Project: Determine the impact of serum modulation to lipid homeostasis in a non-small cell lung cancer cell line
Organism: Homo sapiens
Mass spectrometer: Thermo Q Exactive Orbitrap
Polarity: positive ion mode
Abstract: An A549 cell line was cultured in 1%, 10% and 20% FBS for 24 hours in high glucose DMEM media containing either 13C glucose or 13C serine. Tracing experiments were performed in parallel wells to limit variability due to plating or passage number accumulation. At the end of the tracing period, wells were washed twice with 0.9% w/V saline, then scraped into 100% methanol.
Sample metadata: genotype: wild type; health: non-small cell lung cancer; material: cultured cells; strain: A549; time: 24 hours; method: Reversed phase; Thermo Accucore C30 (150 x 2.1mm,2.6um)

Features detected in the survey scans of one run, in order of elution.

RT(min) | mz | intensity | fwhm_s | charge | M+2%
19.85 | 755.566 | 3.4e5 | 6 | 1 | 30
19.85 | 832.696 | 3.3e5 | 6 | - | -
19.85 | 749.639 | 3.0e5 | 6 | 1 | 43
19.85 | 741.612 | 3.0e5 | 6 | - | -
19.85 | 826.677 | 2.5e5 | 6 | - | -
19.85 | 739.605 | 1.8e5 | 7 | - | -
19.85 | 806.606 | 1.2e5 | 6 | - | -
19.85 | 766.604 | 9.9e4 | 5 | - | -
19.86 | 745.625 | 5.7e5 | 7 | 1 | 90
19.86 | 794.604 | 4.9e5 | 18 | 1 | -
19.86 | 740.608 | 2.0e5 | 8 | - | -
19.86 | 892.680 | 1.2e5 | 8 | - | -
19.87 | 798.637 | 6.2e5 | 20 | 1 | -
19.87 | 664.697 | 3.8e5 | 7 | 1 | -
19.87 | 773.654 | 2.9e5 | 10 | - | -
19.87 | 704.212 | 1.2e5 | 22 | - | -
19.87 | 1278.332 | 1.1e5 | 9 | - | -
19.88 | 310.144 | 1.0e5 | 26 | - | -
19.89 | 788.674 | 3.1e5 | 12 | - | -
19.89 | 781.652 | 1.4e5 | 9 | - | -
19.89 | 552.275 | 1.0e5 | 27 | - | -
19.89 | 535.503 | 1.0e5 | 27 | - | -
19.89 | 1055.296 | 1.0e5 | 11 | - | -
19.90 | 676.532 | 4.5e5 | 6 | 1 | -
19.90 | 620.566 | 4.5e5 | 5 | 1 | -
19.90 | 368.321 | 4.3e5 | 5 | - | -
19.90 | 332.321 | 3.6e5 | 5 | - | -
19.90 | 654.597 | 3.0e5 | 5 | - | -
19.90 | 778.643 | 2.8e5 | 8 | - | -
19.90 | 645.607 | 1.3e5 | 6 | - | -
19.90 | 614.574 | 3.8e5 | 7 | - | -
19.90 | 616.581 | 2.8e5 | 6 | - | -
19.90 | 683.635 | 2.2e5 | 5 | 1 | -
19.90 | 568.560 | 1.9e5 | 5 | - | -
19.90 | 622.601 | 1.7e5 | 5 | - | -
19.90 | 1279.334 | 1.3e5 | 10 | 1 | 85
19.90 | 562.541 | 1.3e5 | 3 | - | -
19.91 | 607.611 | 8.9e5 | 5 | 1 | -
19.91 | 617.645 | 8.6e5 | 5 | 1 | -
19.91 | 618.587 | 4.5e5 | 7 | - | -
19.91 | 551.504 | 4.0e5 | 7 | 1 | -
19.91 | 646.609 | 3.8e5 | 8 | 1 | -
19.91 | 619.651 | 3.6e5 | 6 | - | -
19.91 | 578.594 | 3.5e5 | 6 | 1 | -
19.91 | 576.587 | 3.3e5 | 5 | 1 | -
19.91 | 580.601 | 3.2e5 | 5 | - | -
19.91 | 610.560 | 2.6e5 | 6 | 1 | -
19.91 | 566.555 | 2.4e5 | 5 | - | -
19.91 | 591.496 | 2.4e5 | 9 | 1 | -
19.91 | 325.314 | 2.3e5 | 6 | - | -
19.91 | 582.607 | 2.1e5 | 5 | - | -
19.91 | 595.569 | 2.0e5 | 5 | - | -
19.91 | 564.548 | 2.0e5 | 3 | - | -
19.91 | 570.565 | 1.8e5 | 4 | - | -
19.91 | 602.533 | 1.5e5 | 6 | - | -
19.92 | 605.605 | 8.9e5 | 5 | 1 | -
19.92 | 630.556 | 8.9e5 | 7 | 1 | -
19.92 | 599.584 | 8.7e5 | 5 | 1 | -
19.92 | 620.522 | 8.1e5 | 7 | 1 | 26
19.92 | 586.540 | 7.5e5 | 7 | 1 | -
19.92 | 592.570 | 7.5e5 | 6 | 1 | -
19.92 | 606.546 | 6.9e5 | 6 | 1 | -
19.92 | 622.589 | 6.7e5 | 6 | - | -
19.92 | 594.577 | 6.1e5 | 6 | 1 | -
19.92 | 580.529 | 5.7e5 | 6 | 1 | 28
19.92 | 324.310 | 5.6e5 | 6 | - | -
19.92 | 590.564 | 5.4e5 | 6 | 1 | -
19.92 | 608.553 | 4.4e5 | 6 | 1 | -
19.92 | 588.557 | 4.1e5 | 6 | 1 | -
19.92 | 620.594 | 4.0e5 | 6 | - | -
19.92 | 758.646 | 3.2e5 | 13 | - | -
19.92 | 332.337 | 3.2e5 | 5 | - | -
19.92 | 604.540 | 3.0e5 | 6 | 1 | -
19.92 | 596.584 | 2.9e5 | 6 | - | -
19.92 | 782.654 | 2.9e5 | 12 | - | -
19.92 | 322.304 | 2.6e5 | 5 | - | -
19.92 | 574.580 | 2.6e5 | 6 | 1 | -
19.92 | 358.353 | 2.4e5 | 6 | - | -
19.92 | 648.546 | 2.3e5 | 6 | - | -
19.92 | 698.593 | 2.2e5 | 13 | - | -
19.92 | 661.648 | 1.9e5 | 7 | - | -
19.92 | 572.573 | 1.7e5 | 5 | - | -
19.92 | 323.307 | 1.6e5 | 5 | - | -
19.92 | 320.297 | 1.3e5 | 3 | - | -
19.92 | 636.496 | 1.1e5 | 3 | - | -
19.92 | 1244.142 | 1.1e5 | 2 | - | -
19.92 | 1242.134 | 1.0e5 | 3 | - | -
19.92 | 650.541 | 9.8e4 | 3 | - | -
19.93 | 634.569 | 9.5e5 | 7 | 1 | -
19.93 | 756.635 | 8.0e5 | 12 | - | -
19.93 | 651.615 | 7.3e5 | 6 | 1 | -
19.93 | 646.538 | 6.7e5 | 6 | 1 | -
19.93 | 617.512 | 6.4e5 | 6 | 1 | -
19.93 | 339.289 | 6.0e5 | 6 | 1 | -
19.93 | 780.590 | 5.7e5 | 7 | 1 | -
19.93 | 628.550 | 5.3e5 | 10 | - | -
19.93 | 313.273 | 5.3e5 | 6 | - | -
19.93 | 577.519 | 5.1e5 | 5 | 1 | -
19.93 | 597.577 | 4.9e5 | 6 | 1 | -
19.93 | 629.552 | 3.9e5 | 8 | - | -
19.93 | 356.346 | 3.7e5 | 6 | - | -
19.93 | 354.339 | 3.3e5 | 6 | 1 | -
19.93 | 640.590 | 3.1e5 | 8 | - | -
19.93 | 589.552 | 3.0e5 | 9 | - | -
19.93 | 667.668 | 2.8e5 | 6 | 1 | 80
19.93 | 647.673 | 2.8e5 | 9 | - | -
19.93 | 626.543 | 2.5e5 | 7 | - | -
19.93 | 783.659 | 2.4e5 | 10 | - | -
19.93 | 663.655 | 2.1e5 | 6 | - | -
19.93 | 647.601 | 2.0e5 | 5 | - | -
19.93 | 624.536 | 1.4e5 | 5 | - | -
19.93 | 604.612 | 1.3e5 | 6 | - | -
19.93 | 537.166 | 1.2e5 | 105 | - | -
19.93 | 584.543 | 9.9e4 | 3 | - | -
19.94 | 657.635 | 8.7e5 | 6 | 1 | 55
19.94 | 636.576 | 5.4e5 | 8 | 1 | -
19.94 | 619.579 | 4.7e5 | 6 | 1 | -
19.94 | 649.609 | 3.3e5 | 6 | 1 | -
19.94 | 603.536 | 2.7e5 | 7 | - | -
19.94 | 665.662 | 2.5e5 | 6 | 1 | -
19.94 | 352.333 | 2.4e5 | 7 | - | -
19.94 | 350.326 | 2.3e5 | 9 | - | -
19.94 | 662.591 | 2.0e5 | 8 | - | -
19.94 | 645.594 | 1.9e5 | 6 | - | -
19.94 | 671.682 | 1.8e5 | 7 | - | -
19.94 | 594.506 | 1.4e5 | 4 | - | -
19.95 | 800.656 | 5.6e5 | 17 | - | -
19.95 | 656.571 | 1.8e5 | 5 | - | -
19.96 | 643.528 | 2.7e5 | 6 | 1 | -
19.96 | 658.578 | 2.5e5 | 8 | 1 | 95
19.96 | 665.582 | 2.2e5 | 5 | - | -
19.96 | 667.528 | 1.2e5 | 5 | - | -
19.96 | 810.694 | 1.2e5 | 3 | - | -
19.96 | 662.511 | 1.2e5 | 3 | - | -
19.96 | 606.618 | 1.1e5 | 5 | - | -
19.96 | 654.565 | 9.9e4 | 3 | - | -
19.97 | 662.572 | 4.4e5 | 5 | 1 | -
19.97 | 644.604 | 3.3e5 | 9 | - | -
19.98 | 735.604 | 1.2e5 | 4 | - | -
19.98 | 341.305 | 1.0e5 | 5 | - | -
19.99 | 829.679 | 6.7e5 | 8 | - | -
19.99 | 848.653 | 5.0e5 | 15 | 1 | 23
19.99 | 314.268 | 1.1e5 | 8 | - | -
20.00 | 626.635 | 5.1e5 | 6 | - | -
20.00 | 801.684 | 4.6e5 | 8 | 1 | -
20.00 | 648.617 | 3.0e5 | 10 | - | -
20.00 | 772.701 | 2.9e5 | 12 | - | -
20.00 | 608.625 | 2.6e5 | 6 | - | -
20.00 | 591.621 | 1.6e5 | 4 | - | -
20.00 | 757.596 | 1.0e5 | 5 | - | -
20.01 | 846.293 | 2.6e5 | 6 | 1 | 52
20.01 | 666.602 | 1.2e5 | 7 | - | -
20.02 | 753.639 | 7.4e5 | 11 | 1 | -
20.02 | 788.685 | 5.8e5 | 6 | - | -
20.02 | 833.666 | 1.1e5 | 4 | - | -
20.03 | 767.686 | 8.8e5 | 12 | 1 | 61
20.03 | 790.691 | 6.6e5 | 10 | - | -
20.03 | 779.725 | 5.3e5 | 10 | 1 | 58
20.03 | 771.700 | 5.1e5 | 13 | - | -
20.03 | 757.653 | 3.6e5 | 9 | - | -
20.03 | 758.656 | 3.0e5 | 10 | - | -
20.03 | 837.763 | 2.5e5 | 9 | 1 | 110
20.03 | 849.713 | 1.9e5 | 8 | 1 | -
20.03 | 801.727 | 1.4e5 | 7 | - | -
20.03 | 799.722 | 1.2e5 | 8 | - | -
20.03 | 842.690 | 1.1e5 | 5 | - | -
20.03 | 708.511 | 1.1e5 | 93 | - | -
20.04 | 775.712 | 8.2e5 | 11 | 1 | 92
20.04 | 759.659 | 7.4e5 | 11 | 1 | -
20.04 | 773.706 | 7.3e5 | 12 | 1 | -
20.04 | 785.674 | 7.2e5 | 13 | 1 | -
20.04 | 783.668 | 3.8e5 | 12 | - | -
20.04 | 841.776 | 3.0e5 | 9 | 1 | 88
20.04 | 805.743 | 1.5e5 | 7 | - | -
20.04 | 796.711 | 1.4e5 | 9 | - | -
20.04 | 783.739 | 1.4e5 | 12 | - | -
20.04 | 848.709 | 1.3e5 | 3 | - | -
20.04 | 832.662 | 1.1e5 | 3 | - | -
20.04 | 850.251 | 1.1e5 | 30 | - | -
20.05 | 844.722 | 4.7e5 | 10 | 1 | -
20.05 | 845.792 | 2.4e5 | 9 | 1 | -
20.05 | 797.623 | 2.3e5 | 12 | - | -
20.05 | 843.693 | 1.6e5 | 7 | - | -
20.05 | 630.332 | 1.3e5 | 48 | - | -
20.05 | 698.359 | 9.8e4 | 37 | - | -
20.06 | 792.698 | 5.2e5 | 11 | - | -
20.06 | 839.679 | 3.8e5 | 9 | 1 | 64
20.06 | 810.683 | 3.1e5 | 5 | 1 | -
20.06 | 755.645 | 2.7e5 | 10 | - | -
20.06 | 851.719 | 1.6e5 | 8 | - | -
20.06 | 903.654 | 1.4e5 | 9 | 1 | -
20.06 | 853.725 | 1.4e5 | 8 | - | -
20.06 | 803.735 | 1.4e5 | 6 | - | -
20.06 | 800.673 | 1.1e5 | 6 | - | -
20.07 | 579.582 | 3.7e5 | 8 | 1 | -
20.07 | 893.625 | 2.0e5 | 10 | 1 | -
20.07 | 847.706 | 1.8e5 | 7 | - | -
20.07 | 845.701 | 1.5e5 | 8 | 1 | -
20.07 | 797.715 | 1.5e5 | 8 | - | -
20.07 | 712.609 | 1.3e5 | 36 | - | -
